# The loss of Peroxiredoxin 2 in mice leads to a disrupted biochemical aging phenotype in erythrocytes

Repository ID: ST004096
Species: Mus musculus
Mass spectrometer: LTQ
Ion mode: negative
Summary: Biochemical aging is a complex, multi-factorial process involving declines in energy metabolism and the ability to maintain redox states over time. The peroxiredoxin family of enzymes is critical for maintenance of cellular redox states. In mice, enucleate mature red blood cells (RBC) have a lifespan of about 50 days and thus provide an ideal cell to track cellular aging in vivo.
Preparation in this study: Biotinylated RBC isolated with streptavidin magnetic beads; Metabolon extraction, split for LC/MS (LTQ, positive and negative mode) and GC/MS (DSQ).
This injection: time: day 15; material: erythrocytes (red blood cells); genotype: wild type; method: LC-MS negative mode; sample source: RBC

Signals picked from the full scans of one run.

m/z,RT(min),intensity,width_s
341.3,0.76,3.5e3,3
341.9,0.76,2.8e3,3
100.3,0.76,2.5e3,40
479.5,0.76,2.5e3,2
611.2,0.76,2.1e3,3
474.7,0.76,1.5e3,2
416.2,0.77,4.6e3,3
220.1,0.77,4.0e3,3
176.0,0.77,2.8e3,4
195.1,0.77,2.7e3,10
339.1,0.77,2.5e3,3
661.2,0.77,2.5e3,3
257.2,0.77,2.4e3,4
422.9,0.77,1.4e3,1
302.1,0.77,1.2e3,2
786.9,0.77,1.1e3,2
425.7,0.77,1.0e3,3
612.7,0.78,1.3e4,2
661.9,0.78,3.9e3,2
304.1,0.78,3.2e3,3
403.8,0.78,2.8e3,2
379.3,0.78,1.5e3,2
114.2,0.79,7.9e3,3
191.3,0.79,2.8e3,4
409.2,0.79,2.1e3,1
299.2,0.79,2.0e3,4
480.2,0.79,1.8e3,4
378.2,0.79,1.6e3,3
402.1,0.79,1.5e3,3
660.5,0.79,1.5e3,2
643.0,0.79,1.1e3,2
445.5,0.79,2.3e3,1
253.1,0.80,1.3e4,3
316.4,0.80,2.2e3,5
429.2,0.80,1.5e3,2
468.2,0.81,2.0e3,3
297.1,0.81,1.3e3,4
274.9,0.82,1.4e3,7
473.1,0.82,9.9e2,2
311.9,0.82,6.1e3,3
281.3,0.82,3.4e3,21
274.0,0.82,3.2e3,4
457.1,0.82,2.2e3,2
365.3,0.82,1.4e3,5
244.2,0.83,3.6e3,5
264.3,0.83,1.3e3,6
341.1,0.83,1.2e3,5
236.8,0.83,1.1e3,4
113.1,0.84,1.3e4,4
175.0,0.84,4.0e3,4
351.1,0.84,2.1e3,4
252.4,0.84,1.5e3,1
350.1,0.84,1.4e3,3
204.1,0.84,1.4e3,6
236.1,0.84,1.2e3,5
227.2,0.85,7.7e3,8
120.3,0.85,3.7e3,19
142.2,0.85,2.3e3,18
273.2,0.85,1.7e3,4
333.3,0.85,1.7e3,4
329.2,0.86,1.5e3,4
360.1,0.88,4.3e3,3
111.2,0.89,1.9e3,4
326.0,0.89,1.6e3,3
331.5,0.89,1.3e3,7
103.2,0.90,8.3e3,131
321.1,0.90,1.8e3,2
258.9,0.90,1.6e3,2
279.2,0.90,1.5e3,8
363.3,0.90,1.2e3,3
310.3,0.90,1.2e3,3
643.1,0.91,4.6e3,2
140.1,0.91,2.4e3,18
326.2,0.91,1.3e3,4
558.2,0.91,1.2e3,2
248.1,0.91,9.8e2,3
506.0,0.92,1.3e3,3
287.0,0.92,9.8e2,3
116.2,0.93,5.8e3,4
543.7,0.93,2.2e3,5
275.9,0.95,1.3e3,3
263.9,0.95,5.3e3,3
286.0,0.95,1.5e3,3
234.8,0.95,1.1e3,4
242.3,0.96,1.4e3,3
296.3,0.96,1.2e3,4
263.0,0.97,1.1e3,6
224.1,0.98,2.6e3,3
360.0,0.98,2.2e3,3
543.5,0.98,1.5e3,3
344.4,0.98,9.6e2,6
247.1,0.98,1.3e3,4
487.0,0.99,1.0e3,3
118.2,1.00,2.0e3,54
804.1,1.00,9.9e2,3
127.1,1.02,9.9e3,4
245.1,1.04,7.5e3,3
320.4,1.04,2.3e3,4
126.2,1.04,2.0e3,38
260.5,1.04,1.4e3,6
